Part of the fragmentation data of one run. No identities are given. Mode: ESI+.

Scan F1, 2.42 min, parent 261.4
{"mz_array": [59.1,63.1,82.0,83.1,90.0,95.2,105.1,109.2,112.9,126.9,146.8,146.9,161.2,165.3,173.5,190.3,199.2,201.3,202.3,203.3,217.3,218.3,231.3,245.3,245.4,246.4], "intensity_array": [14,14,15,21,14,33,14,28,17,16,22,22,29,21,24,20,23,24,20,50,23,97,30,38,100,54]}

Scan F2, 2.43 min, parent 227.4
{"mz_array": [69.1,79.1,96.2,97.2,113.2,114.2,115.2,209.4,227.4], "intensity_array": [8,4,30,2,6,25,2,22,100]}

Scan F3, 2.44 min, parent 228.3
{"mz_array": [56.0,69.1,70.1,80.1,95.2,96.2,97.2,113.2,114.2,115.2,120.1,122.2,126.1,146.2,150.2,164.1,164.1,168.3,188.1,210.4,228.3,228.3,228.4], "intensity_array": [1,6,3,4,3,15,13,3,12,11,2,10,1,1,3,1,1,17,1,20,4,14,100]}

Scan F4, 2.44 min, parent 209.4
{"mz_array": [69.1,79.1,85.0,86.0,87.0,96.2,103.1,113.2,121.1,124.1,126.1,144.1,145.1,146.2,149.2,154.2,164.2,164.3,167.2,173.5,191.3,192.3,195.3,209.3,209.3,209.3,209.4,209.4], "intensity_array": [26,10,91,10,5,100,20,31,7,7,9,7,7,15,15,11,5,12,64,15,13,17,13,54,50,13,18,81]}

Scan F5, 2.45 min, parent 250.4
{"mz_array": [85.0,88.1,88.1,99.1,105.1,109.2,127.2,146.2,146.9,155.2,168.1,169.2,169.3,176.3,190.3,197.2,201.2,204.3,209.2,215.3,227.2,232.3,232.3,232.4,232.4,250.3,250.4,250.4,250.4], "intensity_array": [2,2,27,2,9,4,7,93,2,3,2,4,5,4,4,5,2,11,2,4,2,29,4,7,8,7,13,100,25]}

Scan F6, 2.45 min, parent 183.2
{"mz_array": [55.1,57.0,59.1,60.0,67.1,69.1,73.0,79.1,81.2,85.1,87.1,91.0,91.1,93.2,95.2,99.1,101.1,107.2,109.2,113.2,114.1,119.1,119.1,123.2,127.2,132.1,137.1,142.1,142.1,149.3,155.1,160.1,165.3,183.2,183.2,183.3], "intensity_array": [4,10,2,1,6,4,14,4,17,3,42,9,4,17,9,2,13,3,4,4,76,1,6,8,68,43,1,9,2,3,5,15,4,1,3,100]}

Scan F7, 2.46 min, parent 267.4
{"mz_array": [95.2,109.2,136.2,138.2,179.3,188.3,203.3,205.3,208.3,231.3,249.4,250.4,267.4,267.4,267.4,267.4], "intensity_array": [5,4,29,4,45,10,18,31,5,69,41,4,5,100,15,10]}

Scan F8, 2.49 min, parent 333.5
{"mz_array": [98.0,99.1,146.8,146.8,146.8,149.2,150.2,154.1,158.0,189.1,198.9,213.3,242.3,251.1,255.4,265.3,269.2,273.4,283.4,287.4,293.4,301.4,302.4,315.4,316.5,325.9,333.4,333.5,333.5], "intensity_array": [3,2,2,3,3,6,5,2,2,2,2,5,7,7,10,3,7,12,5,6,10,86,11,28,5,2,4,100,23]}

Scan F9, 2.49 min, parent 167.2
{"mz_array": [55.1,57.0,57.1,75.1,79.1,81.1,85.0,93.2,95.1,103.1,107.2,109.2,121.1,121.2,126.1,139.1,139.2,144.1,149.2,149.2,167.2,167.2,167.3,167.3,167.3,167.3], "intensity_array": [3,9,5,3,4,1,100,4,2,23,9,3,12,3,3,1,5,5,3,6,5,3,3,5,3,5]}

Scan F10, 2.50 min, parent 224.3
{"mz_array": [57.0,58.1,60.1,73.0,79.1,91.0,91.1,93.2,95.1,98.1,114.1,115.1,119.1,119.2,121.2,132.1,133.1,137.1,138.1,142.1,156.1,157.1,160.1,160.1,164.2,164.3,165.2,178.1,183.1,183.2,201.2,206.3,206.4,224.3,224.4,224.4], "intensity_array": [8,5,4,4,6,5,4,26,2,9,100,2,1,2,12,18,2,1,3,54,4,2,1,23,1,2,18,3,1,2,3,3,1,2,49,21]}

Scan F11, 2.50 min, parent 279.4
{"mz_array": [57.1,69.1,111.2,139.2,149.2,172.1,173.5,188.3,201.2,201.3,203.3,206.1,216.1,216.2,219.3,219.3,220.3,234.2,235.4,243.4,247.4,261.4,262.4,279.4,279.4,279.4,279.5], "intensity_array": [2,2,1,1,16,5,3,1,2,2,2,1,1,2,40,2,1,5,2,1,5,13,2,100,51,7,2]}

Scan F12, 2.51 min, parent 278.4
{"mz_array": [125.2,149.2,155.1,166.3,173.1,173.1,173.5,184.3,190.3,196.1,200.3,201.2,204.3,214.1,214.2,214.2,214.2,218.3,219.3,246.4,260.4,260.4,261.4,278.4,278.4,278.5,278.5], "intensity_array": [4,4,2,4,2,3,6,3,4,3,3,5,3,4,4,2,3,4,19,3,5,3,6,6,100,56,15]}

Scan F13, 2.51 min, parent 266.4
{"mz_array": [85.1,125.0,127.2,136.2,141.2,146.9,179.3,185.2,192.3,203.2,203.3,205.3,207.3,231.3,248.3,248.4,248.4,249.4,266.4,266.4,266.4,266.4,266.5], "intensity_array": [4,2,3,12,3,2,15,7,7,10,5,10,4,22,4,7,4,17,9,6,42,100,15]}

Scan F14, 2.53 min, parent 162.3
{"mz_array": [57.0,60.1,84.1,85.0,88.1,102.2,102.9,103.1,106.2,110.1,117.1,121.1,126.1,132.2,133.2,134.2,134.2,144.1,144.2,147.2,162.2,162.3,162.3,162.3], "intensity_array": [2,2,1,18,2,3,1,5,1,1,1,2,1,2,10,1,1,2,2,1,3,11,1,100]}

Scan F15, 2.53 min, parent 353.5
{"mz_array": [85.1,167.2,184.3,194.3,195.3,212.3,218.3,239.2,249.1,267.2,278.4,290.4,296.5,307.5,308.5,308.5,325.5,326.5,335.5,353.5,353.5], "intensity_array": [1,7,11,2,3,12,1,1,1,2,2,3,2,14,5,2,37,6,6,2,100]}

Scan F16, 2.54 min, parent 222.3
{"mz_array": [58.1,91.1,112.1,113.1,119.2,130.1,135.2,140.1,141.1,147.2,148.2,158.1,160.2,161.2,163.2,176.3,178.3,180.2,181.3,189.3,204.3,208.3,222.3,222.3,222.3,222.4,222.4], "intensity_array": [5,4,9,1,6,1,2,5,1,46,11,2,4,22,2,96,8,3,6,7,91,3,1,3,100,20,20]}

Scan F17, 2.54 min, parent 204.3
{"mz_array": [55.1,70.1,81.2,85.1,88.2,109.2,111.2,112.2,113.1,115.2,126.2,129.2,137.2,140.2,141.2,146.8,146.9,154.2,158.3,169.3,186.2,187.3,204.3,204.3,204.3], "intensity_array": [3,37,25,6,22,19,18,3,3,5,100,20,17,3,44,4,4,63,15,37,6,19,26,45,69]}

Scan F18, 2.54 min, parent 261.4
{"mz_array": [55.1,58.1,72.2,84.1,86.2,102.2,118.2,139.2,144.2,147.9,162.2,173.5,184.3,198.0,211.3,214.2,229.3,243.4,261.3,261.3,261.4,261.4], "intensity_array": [9,33,83,29,8,40,37,3,10,2,85,10,10,2,2,2,16,24,3,8,100,7]}

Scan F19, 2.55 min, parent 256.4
{"mz_array": [70.1,72.2,109.9,119.1,128.2,172.1,173.5,175.3,182.3,185.3,196.3,196.3,209.3,216.1,238.3,256.4,256.4,256.4,256.4,256.5,256.5], "intensity_array": [6,8,3,2,11,3,9,9,13,17,11,7,4,4,6,100,29,5,21,18,22]}

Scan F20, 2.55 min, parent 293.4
{"mz_array": [86.2,88.1,108.2,132.1,135.2,136.2,144.2,149.2,154.2,163.2,173.5,180.2,212.2,225.2,230.2,247.4,261.3,263.4,275.4,293.4,293.4,293.5,293.5], "intensity_array": [3,5,3,1,3,4,3,1,3,1,3,15,3,1,5,3,2,4,7,7,100,5,3]}

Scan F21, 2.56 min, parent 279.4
{"mz_array": [57.1,69.1,81.2,120.2,139.2,149.2,172.1,173.5,173.5,177.3,188.1,188.3,201.2,201.3,203.3,216.1,219.3,219.3,220.3,234.2,235.4,238.1,247.4,261.4,279.4,279.4,279.4], "intensity_array": [3,2,2,3,1,22,5,3,3,2,1,3,11,3,3,6,37,2,2,1,2,1,14,9,100,60,10]}

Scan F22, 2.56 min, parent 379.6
{"mz_array": [71.2,96.1,105.1,112.2,126.2,138.2,146.8,146.9,168.2,179.8,182.0,188.3,204.3,232.3,232.3,233.3,250.3,251.3,259.3,361.5,361.5,379.5,379.6,379.6], "intensity_array": [5,2,5,4,4,5,2,2,3,2,2,23,3,3,84,14,100,16,2,3,4,15,22,4]}

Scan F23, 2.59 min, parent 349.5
{"mz_array": [103.0,109.1,110.2,126.2,142.2,143.9,154.1,173.5,194.7,195.8,217.3,263.2,289.4,290.4,303.4,309.4,317.4,318.4,331.5,332.5,349.5,349.5,349.6], "intensity_array": [3,3,4,3,5,3,3,18,4,3,9,3,48,7,5,4,100,12,9,4,88,41,12]}

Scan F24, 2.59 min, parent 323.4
{"mz_array": [85.1,127.2,146.8,146.8,146.9,149.2,151.2,173.5,175.1,196.0,203.2,227.1,233.4,245.3,246.3,273.4,274.3,277.4,278.4,291.4,291.4,305.4,305.5,306.4,309.4,323.4,323.4,323.5,323.5], "intensity_array": [3,5,3,5,6,3,4,6,3,3,4,4,6,9,11,12,11,7,6,13,6,11,9,8,9,6,84,100,20]}

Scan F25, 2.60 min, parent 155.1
{"mz_array": [55.1,55.1,67.1,71.1,73.0,73.1,79.1,81.2,83.1,85.1,91.0,95.1,95.1,97.2,109.1,109.2,114.1,114.2,127.2,132.1,137.2,155.2,155.3], "intensity_array": [4,2,9,3,31,3,11,53,7,28,26,1,33,3,3,42,37,7,100,8,2,12,11]}

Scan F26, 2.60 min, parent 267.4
{"mz_array": [95.2,124.2,127.2,159.2,173.5,179.3,185.2,190.3,203.2,203.3,205.3,207.3,221.3,222.4,231.3,235.1,235.4,249.4,250.4,267.4,267.4,267.4], "intensity_array": [6,10,2,4,9,30,3,6,19,10,21,6,7,8,47,3,6,32,6,6,100,44]}

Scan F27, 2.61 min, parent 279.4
{"mz_array": [57.1,67.1,69.1,85.0,93.2,149.2,172.1,173.3,173.5,188.1,188.3,201.2,216.1,216.2,219.3,219.3,219.3,235.4,238.1,247.4,260.0,261.4,262.4,279.4,279.4,279.4,279.5], "intensity_array": [3,2,2,2,2,21,5,2,4,1,3,11,5,1,30,2,3,2,1,15,1,5,2,100,47,10,2]}

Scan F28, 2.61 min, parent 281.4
{"mz_array": [85.0,119.2,124.2,136.2,146.8,146.9,162.2,176.3,194.1,194.3,235.4,245.4,249.3,250.3,263.4,263.4,264.4,264.4,281.4,281.4,281.5], "intensity_array": [2,4,10,9,3,2,5,11,5,3,4,18,3,3,5,22,4,5,10,100,9]}

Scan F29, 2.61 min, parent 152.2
{"mz_array": [57.0,76.6,79.1,83.1,85.6,88.1,93.2,96.2,97.1,97.1,106.1,109.2,110.2,111.2,120.2,124.2,134.2,134.2,137.2,152.2,152.3,152.3], "intensity_array": [1,2,1,2,7,1,2,2,5,5,2,4,18,2,1,9,3,2,3,100,21,2]}

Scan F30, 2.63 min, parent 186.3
{"mz_array": [52.0,55.1,57.0,58.1,69.1,81.1,81.2,85.0,85.1,93.2,109.2,111.2,113.2,126.2,126.2,135.1,137.2,148.0,155.2,168.2,168.3,174.0,186.2,186.3,186.3,186.3,186.4], "intensity_array": [2,13,2,7,6,2,13,11,30,12,9,73,16,7,13,2,33,2,12,47,86,2,6,7,100,8,8]}

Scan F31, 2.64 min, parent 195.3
{"mz_array": [72.0,73.0,79.1,89.1,91.0,93.2,107.2,110.1,113.1,114.1,121.2,132.1,133.2,135.2,135.2,136.2,138.2,154.1,195.3,195.3,195.3,195.3,195.3,195.3,195.3,195.4], "intensity_array": [5,12,7,54,7,8,15,20,10,26,9,7,13,8,9,4,61,4,44,21,100,19,27,8,27,14]}

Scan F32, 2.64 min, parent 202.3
{"mz_array": [55.1,57.0,83.1,84.1,85.0,86.1,100.2,110.2,111.2,125.2,128.2,132.1,142.2,144.2,146.8,146.9,146.9,152.2,167.3,184.3,202.3,202.4], "intensity_array": [17,5,28,18,7,16,25,100,20,14,29,5,32,13,5,7,5,40,13,17,36,15]}

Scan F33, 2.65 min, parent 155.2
{"mz_array": [55.1,55.1,67.1,71.1,73.0,79.1,81.2,83.1,85.1,91.0,95.1,97.2,99.1,109.1,109.2,114.1,114.2,127.2,132.1,137.2,155.2,155.3], "intensity_array": [4,2,7,3,16,10,52,6,25,13,32,2,2,4,41,15,3,100,10,1,11,5]}

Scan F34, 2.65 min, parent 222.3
{"mz_array": [57.0,58.1,60.1,73.0,75.0,79.1,91.0,91.1,93.2,95.1,98.1,101.2,114.1,115.1,119.1,119.2,121.2,132.1,133.1,138.1,142.1,148.2,155.1,156.1,157.1,157.2,160.1,164.2,164.3,165.2,173.5,178.1,183.2,192.3,201.2,206.3], "intensity_array": [10,7,4,5,2,10,3,5,31,2,9,1,100,2,2,3,11,16,2,3,54,1,2,5,2,4,23,1,2,20,2,3,2,2,3,7]}

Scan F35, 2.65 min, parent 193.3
{"mz_array": [59.1,71.0,95.2,100.1,101.1,105.2,108.1,112.1,119.2,124.9,128.1,129.1,130.1,133.2,147.2,147.3,151.2,152.1,152.2,152.2,154.0,170.1,173.5,175.3,176.2,178.3,189.1,193.3,193.3,193.3], "intensity_array": [3,1,2,1,1,3,6,1,1,1,1,2,1,2,2,1,4,2,12,10,1,1,3,1,1,4,1,1,7,100]}

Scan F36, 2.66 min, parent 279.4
{"mz_array": [57.1,95.1,120.2,127.2,149.2,172.1,173.5,177.3,179.3,188.3,201.2,216.1,219.3,219.3,220.3,233.4,234.2,234.3,238.1,247.4,261.4,262.4,279.4,279.4,279.4], "intensity_array": [3,2,2,1,27,4,5,2,2,3,11,9,31,2,3,2,2,3,2,16,7,3,100,52,12]}

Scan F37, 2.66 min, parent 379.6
{"mz_array": [69.1,71.2,94.0,95.9,105.1,106.1,111.9,126.2,146.8,146.9,146.9,156.3,173.5,184.1,188.3,204.3,232.3,233.3,250.3,251.3,329.9,361.5,362.5,363.5,379.5,379.6,379.6], "intensity_array": [2,6,1,2,5,2,2,3,2,2,1,3,3,2,13,4,84,12,100,15,2,7,5,3,19,19,3]}

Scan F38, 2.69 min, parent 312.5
{"mz_array": [69.1,74.1,85.0,91.1,139.1,149.2,161.3,165.2,173.5,175.2,189.3,193.1,193.1,196.8,211.1,221.1,239.2,249.1,253.4,267.2,285.8,294.5,294.5,295.4,296.4,312.4,312.5,312.5,312.5,312.6], "intensity_array": [3,4,5,8,2,4,8,3,7,4,4,3,13,2,7,7,3,15,5,18,2,5,4,5,6,5,13,100,27,4]}

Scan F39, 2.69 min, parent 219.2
{"mz_array": [61.1,64.0,65.1,73.1,79.1,86.0,97.2,99.1,105.2,107.2,129.1,132.1,137.1,139.2,150.1,155.1,157.2,159.2,160.1,173.1,173.5,195.2,201.3,201.3,204.3,219.2,219.3,219.3,219.3,219.4,219.4,219.4,219.4], "intensity_array": [6,2,9,3,5,2,2,18,2,2,40,3,3,2,2,7,100,3,2,14,7,2,3,4,3,9,6,4,26,4,15,4,7]}

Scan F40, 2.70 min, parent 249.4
{"mz_array": [69.1,85.0,89.9,97.2,103.1,105.1,105.9,114.0,120.2,139.2,144.1,173.5,186.2,188.3,189.3,189.3,192.3,203.2,203.3,217.3,231.3,231.3,231.4,232.3,249.3,249.3,249.4,249.4], "intensity_array": [3,4,1,2,1,1,1,1,3,1,2,3,1,4,2,6,3,2,7,3,2,11,11,3,5,3,100,13]}

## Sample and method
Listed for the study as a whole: Synechococcus, environmental samples
MS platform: Orbitrap ID-X
Method: Orbitrap ID-X, positive mode, MS2
Extract: PPL solid-phase extraction
Data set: DOM Interlab-LCMS 2021 - lab13
